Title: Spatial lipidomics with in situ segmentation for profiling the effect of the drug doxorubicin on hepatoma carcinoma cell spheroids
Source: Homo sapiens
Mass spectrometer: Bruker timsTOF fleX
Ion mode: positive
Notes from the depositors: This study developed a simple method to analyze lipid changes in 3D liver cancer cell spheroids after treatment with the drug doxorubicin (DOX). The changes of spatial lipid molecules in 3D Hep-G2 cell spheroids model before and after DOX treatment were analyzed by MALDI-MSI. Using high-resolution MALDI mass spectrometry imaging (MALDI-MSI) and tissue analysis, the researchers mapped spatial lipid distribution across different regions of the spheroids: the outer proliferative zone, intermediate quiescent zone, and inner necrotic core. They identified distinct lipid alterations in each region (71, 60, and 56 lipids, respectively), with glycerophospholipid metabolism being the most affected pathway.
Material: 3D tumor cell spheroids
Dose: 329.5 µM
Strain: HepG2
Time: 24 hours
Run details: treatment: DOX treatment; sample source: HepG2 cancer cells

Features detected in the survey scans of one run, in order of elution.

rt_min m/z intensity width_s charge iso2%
10.36 810.587 4.7e3 2 1 -
10.36 395.111 4.3e3 2 - -
10.37 706.529 4.7e3 2 1 -
10.38 732.545 1.2e4 2 1 -
10.38 754.526 8.6e3 2 1 -
10.39 780.542 5.2e3 3 1 -
10.39 758.560 7.9e3 1 1 -
10.39 273.036 1.1e4 1 1 -
10.39 786.591 8.8e3 2 1 -
10.41 273.036 2.2e4 1 1 -
10.42 361.967 6.3e3 1 1 7
10.42 786.591 6.1e3 1 - -
10.42 758.560 5.5e3 1 - -
10.42 382.820 1.1e4 0 - -
10.42 381.813 7.1e3 0 - -
10.42 457.014 4.8e3 0 - -
10.43 395.111 7.8e3 1 1 -
10.43 527.152 5.0e3 2 1 5
10.43 261.084 4.9e3 1 - -
10.46 273.036 1.4e4 0 1 4
10.46 786.591 9.9e3 1 1 -
10.47 808.573 6.9e3 1 1 -
10.48 382.821 7.1e3 1 - -
10.48 706.529 5.5e3 1 - -
10.49 760.576 1.7e4 1 1 13
10.49 732.545 1.5e4 1 1 -
10.49 758.560 8.5e3 1 1 -
10.50 732.545 1.2e4 2 - -
10.50 758.560 7.0e3 1 1 -
10.50 706.529 5.0e3 1 1 12
10.50 784.571 4.5e3 1 1 -
10.50 804.542 3.7e3 1 - -
10.50 760.575 1.5e4 2 1 -
10.50 810.588 4.1e3 1 1 -
10.51 782.558 1.6e4 1 1 -
10.51 754.526 8.5e3 1 1 -
10.51 808.573 7.0e3 1 - -
10.51 780.542 5.2e3 1 1 -
10.51 273.036 8.3e3 1 1 2
10.53 760.575 1.8e4 1 1 14
10.53 732.544 1.7e4 0 1 17
10.53 273.036 1.7e4 0 1 -
10.53 706.529 5.2e3 0 1 -
10.53 361.968 4.7e3 0 1 -
10.53 786.591 1.1e4 1 1 -
10.53 758.560 1.0e4 1 1 -
10.53 754.526 7.7e3 1 1 -
10.53 780.542 5.1e3 1 - -
10.54 273.036 1.1e4 0 - -
10.54 808.573 8.0e3 1 1 -
10.55 261.084 4.2e3 1 1 7
10.55 457.014 5.8e3 0 - -
10.55 395.111 7.4e3 1 1 5
10.55 283.066 5.5e3 1 1 7
10.55 203.050 4.6e3 0 - -
10.56 457.014 7.7e3 0 1 -
10.57 361.968 7.0e3 1 - -
10.57 357.973 4.1e3 1 1 19
10.57 381.813 1.8e4 0 - -
10.57 495.709 9.2e3 0 - -
10.57 457.014 5.2e3 1 1 -
10.57 360.701 4.6e3 0 - -
10.57 247.085 4.4e3 1 1 -
10.57 246.806 4.1e3 0 - -
10.57 433.233 4.0e3 1 1 -
10.59 527.152 3.8e3 2 1 5
10.60 395.111 7.9e3 1 1 4
10.60 381.075 3.8e3 1 1 -
10.60 283.066 3.8e3 1 1 -
10.61 760.575 1.7e4 1 1 13
10.61 732.544 1.4e4 1 1 19
10.61 786.591 1.2e4 1 1 29
10.61 273.035 1.2e4 1 1 3
10.61 758.560 8.7e3 1 1 -
10.61 808.573 7.3e3 1 1 -
10.61 780.542 4.5e3 1 - -
10.61 361.967 4.1e3 0 1 -
10.61 706.529 3.9e3 1 1 12
10.62 457.014 3.9e3 0 - -
10.63 786.591 7.3e3 1 1 -
10.63 457.014 4.2e3 0 - -
10.63 732.545 1.2e4 1 1 -
10.63 273.036 1.3e4 0 1 -
10.63 758.560 7.3e3 1 - -
10.64 754.526 7.8e3 1 - -
10.64 395.111 6.3e3 1 1 -
10.64 755.530 3.9e3 1 - -
10.65 782.558 1.7e4 1 1 27
10.65 760.575 1.6e4 1 1 15
10.65 273.036 9.3e3 0 1 -
10.65 706.529 3.9e3 1 1 -
10.65 804.541 5.3e3 1 1 -
10.65 810.588 5.2e3 1 1 25
10.67 782.557 1.4e4 0 1 20
10.67 760.575 1.1e4 1 1 17
10.67 754.526 9.2e3 0 1 -
10.67 732.545 8.7e3 1 1 -
10.67 808.573 7.4e3 0 1 -
10.67 395.111 6.4e3 0 1 -
10.67 786.590 6.2e3 1 1 -
10.67 273.035 5.8e3 0 - -
10.67 758.559 5.3e3 1 1 -
10.67 780.542 5.2e3 0 1 -
10.68 760.575 1.2e4 1 1 -
10.68 732.544 9.0e3 1 1 -
10.68 782.557 7.9e3 1 1 -
10.68 808.573 6.0e3 1 1 29
10.68 754.527 5.0e3 1 1 -
10.68 780.542 4.0e3 1 1 -
10.68 786.591 9.8e3 1 1 23
10.68 758.560 7.1e3 1 1 -
10.70 239.103 3.9e3 1 - -
10.70 457.014 6.9e3 0 - -
10.70 250.916 3.8e3 0 - -
10.70 283.066 4.1e3 1 - -
10.70 457.014 6.1e3 0 - -
10.71 395.111 7.1e3 1 1 -
10.71 261.084 5.0e3 0 1 -
10.71 527.152 4.8e3 1 1 6
10.71 247.085 4.3e3 0 1 -
10.72 433.233 4.6e3 2 1 11
10.72 361.967 7.4e3 1 1 9
10.72 457.014 4.4e3 0 - -
10.72 357.973 3.9e3 1 1 18
10.72 267.918 3.8e3 0 - -
10.74 365.125 4.7e3 0 - -
10.74 395.111 6.9e3 1 - -
10.76 732.544 1.3e4 2 1 -
10.76 786.591 1.2e4 1 1 -
10.76 758.560 9.0e3 1 1 -
10.76 780.542 4.3e3 2 - -
10.77 273.036 1.6e4 1 - -
10.78 382.821 1.0e4 0 - -
10.78 381.813 5.9e3 0 - -
10.78 457.014 3.9e3 0 1 -
10.78 754.526 7.2e3 2 1 -
10.79 273.035 7.7e3 1 - -
10.79 782.558 1.5e4 1 1 -
10.79 804.541 4.6e3 0 1 -
10.80 760.575 1.8e4 2 1 14
10.80 733.548 6.2e3 2 1 19
10.80 706.529 5.4e3 1 1 -
10.80 784.571 4.7e3 1 - -
10.80 810.587 4.1e3 1 1 26
10.80 788.604 3.7e3 1 - -
10.81 273.036 1.4e4 0 1 -
10.81 395.111 5.2e3 1 - -
10.82 732.545 1.4e4 2 - -
10.82 786.591 9.5e3 2 1 -
10.82 758.560 7.7e3 1 1 -
10.83 808.572 8.2e3 0 - -
10.84 261.084 4.3e3 1 - -
10.84 433.233 3.7e3 0 - -
10.84 457.014 6.0e3 0 - -
10.84 361.967 4.7e3 1 - -
10.84 283.066 3.9e3 0 1 -
10.85 395.111 6.9e3 0 1 -
10.86 361.967 9.4e3 1 1 6
10.86 433.233 4.8e3 1 1 -
10.86 247.085 3.9e3 1 - -
10.88 395.111 5.8e3 1 - -
10.88 367.106 4.3e3 1 1 -
10.89 366.104 2.1e4 1 - -
10.90 786.591 9.5e3 1 1 -
10.90 808.573 6.8e3 1 1 -
10.90 758.560 6.8e3 1 1 -
10.91 760.575 1.4e4 1 1 12
10.91 732.544 1.1e4 1 1 23
10.93 754.526 9.2e3 1 1 -
10.93 366.104 1.5e4 1 1 -
10.93 273.036 1.6e4 0 1 -
10.93 808.573 6.8e3 1 - -
10.93 395.111 5.1e3 1 - -
10.93 780.542 4.8e3 1 1 -
10.94 782.557 1.5e4 1 1 28
10.94 810.588 4.8e3 1 1 23
10.94 804.541 3.7e3 0 1 -
10.95 273.036 7.8e3 1 1 -
10.95 395.111 5.7e3 0 1 3
10.96 754.526 7.5e3 2 - -
10.97 808.573 7.5e3 1 1 -
10.97 273.035 7.1e3 0 1 -
10.97 780.542 4.4e3 1 1 -
10.97 786.591 1.8e4 0 1 19
10.97 732.544 1.6e4 0 1 21
10.97 758.559 1.3e4 0 1 -
10.97 706.529 4.7e3 0 1 12
10.97 703.566 4.0e3 0 1 -
10.99 273.036 2.2e4 0 1 2
10.99 184.070 1.8e4 1 1 -
10.99 732.545 6.8e3 1 1 -
10.99 758.560 4.5e3 1 1 -
10.99 433.233 4.5e3 0 1 -
10.99 361.967 4.0e3 1 - -
10.99 395.111 6.3e3 1 1 3
10.99 283.066 4.4e3 1 1 -
11.02 760.575 1.2e4 1 - -
11.02 361.967 8.4e3 1 1 7
11.02 357.973 5.1e3 0 1 14
11.02 247.085 4.3e3 0 1 -
